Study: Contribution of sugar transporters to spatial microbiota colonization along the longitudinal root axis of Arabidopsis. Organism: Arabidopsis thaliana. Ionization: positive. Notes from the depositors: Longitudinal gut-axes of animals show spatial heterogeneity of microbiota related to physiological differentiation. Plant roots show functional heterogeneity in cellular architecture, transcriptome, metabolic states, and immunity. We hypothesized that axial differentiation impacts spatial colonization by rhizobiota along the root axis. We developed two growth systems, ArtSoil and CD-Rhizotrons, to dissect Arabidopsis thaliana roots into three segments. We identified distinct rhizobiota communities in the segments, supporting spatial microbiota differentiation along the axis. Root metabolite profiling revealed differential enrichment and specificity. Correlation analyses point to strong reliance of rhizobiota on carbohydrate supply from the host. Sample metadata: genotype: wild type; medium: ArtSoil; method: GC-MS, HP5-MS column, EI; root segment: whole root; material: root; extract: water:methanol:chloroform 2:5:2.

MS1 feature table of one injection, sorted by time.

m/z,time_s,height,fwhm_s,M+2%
105.033,1107,1.6e4,2,-
78.030,1109,4.2e3,6,-
78.031,1111,4.0e3,5,-
295.104,1111,2.1e4,2,18
281.052,1111,1.7e4,2,18
369.123,1111,1.5e4,2,20
217.100,1111,6.9e3,4,-
341.020,1111,5.3e3,2,24
208.034,1111,3.9e3,3,-
355.072,1112,5.5e3,2,25
204.100,1112,9.6e3,2,12
361.168,1112,4.1e3,2,-
430.179,1119,9.7e3,2,18
217.099,1119,7.0e3,11,-
360.150,1119,5.1e3,2,-
78.033,1119,3.9e3,1,-
520.228,1119,5.5e3,2,-
217.098,1122,6.3e3,7,-
165.128,1126,8.0e3,1,-
221.085,1130,4.3e3,2,-
204.100,1130,1.8e4,2,-
361.169,1130,1.4e4,2,18
166.069,1131,1.3e4,2,-
204.100,1133,1.9e4,2,-
93.037,1135,5.4e3,2,-
273.135,1135,1.0e4,1,13
97.101,1135,8.1e3,2,-
191.092,1135,7.8e3,2,-
69.070,1135,6.5e3,2,-
401.382,1135,6.3e3,2,-
83.085,1135,6.0e3,1,-
111.117,1135,4.4e3,2,-
71.085,1135,4.3e3,2,-
89.042,1135,4.1e3,2,-
363.184,1135,8.5e3,2,16
157.070,1135,7.0e3,2,-
117.072,1135,6.4e3,2,-
319.159,1135,6.2e3,2,15
103.057,1135,6.0e3,2,-
205.105,1135,5.2e3,4,-
218.109,1135,5.2e3,2,-
129.071,1135,4.7e3,2,-
257.105,1135,4.0e3,2,-
172.116,1139,3.3e4,1,5
204.100,1139,1.8e4,2,-
84.081,1139,1.6e4,2,-
243.123,1139,1.4e4,2,-
271.119,1139,1.3e4,2,-
319.159,1139,9.2e3,2,15
103.057,1139,8.0e3,2,-
200.111,1139,6.6e3,2,-
78.036,1139,5.8e3,33,-
100.075,1139,5.2e3,2,-
331.158,1139,5.2e3,2,-
305.141,1139,4.7e3,2,-
229.110,1139,4.5e3,2,-
143.055,1139,3.5e3,2,-
169.069,1139,1.6e4,2,-
129.071,1139,1.2e4,1,-
191.092,1139,1.1e4,2,12
189.077,1139,8.7e3,2,-
129.037,1139,8.0e3,1,-
205.104,1139,7.7e3,1,-
117.037,1139,6.7e3,2,17
157.069,1139,5.7e3,3,-
82.066,1139,5.4e3,2,-
289.152,1139,4.9e3,2,-
184.080,1139,4.3e3,2,-
220.100,1139,3.6e3,2,-
133.047,1140,8.7e3,3,-
369.124,1140,3.3e4,2,24
149.056,1140,3.0e4,2,-
460.960,1140,1.7e4,2,31
279.074,1140,1.5e4,2,-
339.042,1140,1.4e4,2,-
205.055,1140,1.2e4,2,-
534.979,1140,1.2e4,2,36
359.068,1140,1.1e4,1,-
327.972,1140,1.0e4,2,-
145.087,1140,8.2e3,2,-
413.060,1140,7.7e3,1,-
205.098,1140,7.6e3,2,-
507.108,1140,7.1e3,2,-
532.997,1140,6.3e3,2,-
340.044,1140,5.5e3,2,-
353.092,1140,4.6e3,1,-
285.047,1140,4.4e3,1,-
549.027,1140,3.8e3,1,41
150.056,1140,3.7e3,2,-
561.100,1140,3.4e3,1,-
326.973,1141,3.4e4,2,-
577.131,1141,2.8e4,2,43
324.992,1141,2.5e4,2,-
265.028,1141,1.9e4,2,-
399.010,1141,1.9e4,2,-
475.009,1141,1.5e4,2,39
489.063,1141,1.3e4,2,34
458.978,1141,1.1e4,2,-
131.036,1141,1.0e4,2,-
131.068,1141,7.2e3,1,-
328.970,1141,6.8e3,2,-
248.992,1141,6.4e3,2,-
299.068,1141,6.2e3,2,19
384.971,1141,5.7e3,2,30
594.947,1141,5.7e3,2,39
799.191,1141,5.5e3,2,-
487.080,1141,5.5e3,2,-
473.029,1141,5.3e3,1,-
280.076,1141,5.3e3,2,-
323.011,1141,4.4e3,2,-
563.086,1141,4.2e3,2,43
206.057,1141,3.6e3,1,-
518.952,1141,3.6e3,2,51
225.049,1141,6.1e3,2,-
361.170,1150,1.2e4,2,18
205.104,1150,3.5e3,5,-
204.100,1150,1.2e4,4,-
169.069,1150,5.1e3,2,12
173.064,1150,4.7e3,2,-
218.110,1150,4.2e3,2,-
191.092,1150,3.9e3,4,-
189.077,1150,3.9e3,2,-
129.071,1150,3.7e3,6,-
217.104,1150,1.2e4,3,-
331.159,1150,1.1e4,2,-
183.084,1150,1.1e4,2,-
233.103,1150,4.3e3,2,11
129.037,1150,3.5e3,3,-
217.095,1153,7.6e3,2,-
371.300,1153,1.3e4,2,7
361.170,1161,7.5e3,2,-
217.099,1161,8.0e3,3,-
78.034,1161,4.7e3,9,-
254.116,1161,4.2e3,1,-
78.035,1163,4.7e3,2,-
282.054,1164,4.8e3,3,-
221.086,1164,2.9e4,2,15
295.105,1164,1.7e4,2,18
369.124,1164,1.4e4,2,21
355.072,1164,5.4e3,2,-
267.006,1164,3.5e3,2,-
219.122,1166,4.1e3,1,-
535.230,1166,3.7e3,2,25
397.352,1168,2.2e4,2,8
129.038,1168,1.8e4,2,-
412.375,1168,7.2e3,2,10
145.069,1168,5.4e3,2,-
415.363,1168,3.8e3,2,-
217.099,1169,7.1e3,5,-
221.086,1178,4.5e3,2,17
217.095,1182,5.3e3,4,-
78.037,1184,5.0e3,2,-
78.035,1190,5.5e3,25,-
213.080,1190,5.3e3,2,-
253.018,1190,5.1e3,28,-
240.063,1190,4.5e3,1,-
91.057,1190,2.0e4,2,-
275.115,1190,1.8e4,2,-
135.027,1190,1.5e4,1,-
167.059,1190,1.4e4,2,-
455.218,1190,1.1e4,2,-
378.169,1190,9.9e3,2,-
379.164,1190,9.1e3,2,-
284.119,1190,7.5e3,2,-
128.062,1190,7.3e3,2,-
176.054,1190,4.4e3,2,-
258.246,1190,3.9e3,2,-
73.375,1190,3.5e3,1,-
463.222,1190,3.6e4,2,-
464.228,1190,3.5e4,2,31
163.089,1190,3.5e4,2,-
151.037,1190,3.4e4,2,-
307.149,1190,3.2e4,2,11
141.071,1190,3.2e4,2,-
127.058,1190,3.1e4,2,-
374.177,1190,3.0e4,2,-
173.062,1190,2.9e4,2,-
177.073,1190,2.8e4,2,15
373.170,1190,2.8e4,2,-
318.150,1190,2.8e4,2,-
201.105,1190,2.7e4,2,-
142.078,1190,2.7e4,2,-
289.126,1190,2.4e4,2,-
175.054,1190,2.4e4,2,-
304.151,1190,2.3e4,2,-
242.113,1190,2.2e4,2,-
116.031,1190,2.2e4,2,-
228.129,1190,2.2e4,2,-
134.015,1190,2.1e4,2,-
265.107,1190,2.1e4,2,-
256.096,1190,2.0e4,2,-
76.031,1190,2.0e4,2,-
134.047,1190,2.0e4,1,-
101.006,1190,1.9e4,2,-
140.064,1190,1.9e4,2,-
72.039,1190,1.8e4,2,-
367.165,1190,1.7e4,2,-
360.162,1190,1.7e4,2,-
377.167,1190,1.7e4,2,-
115.052,1190,1.6e4,2,-
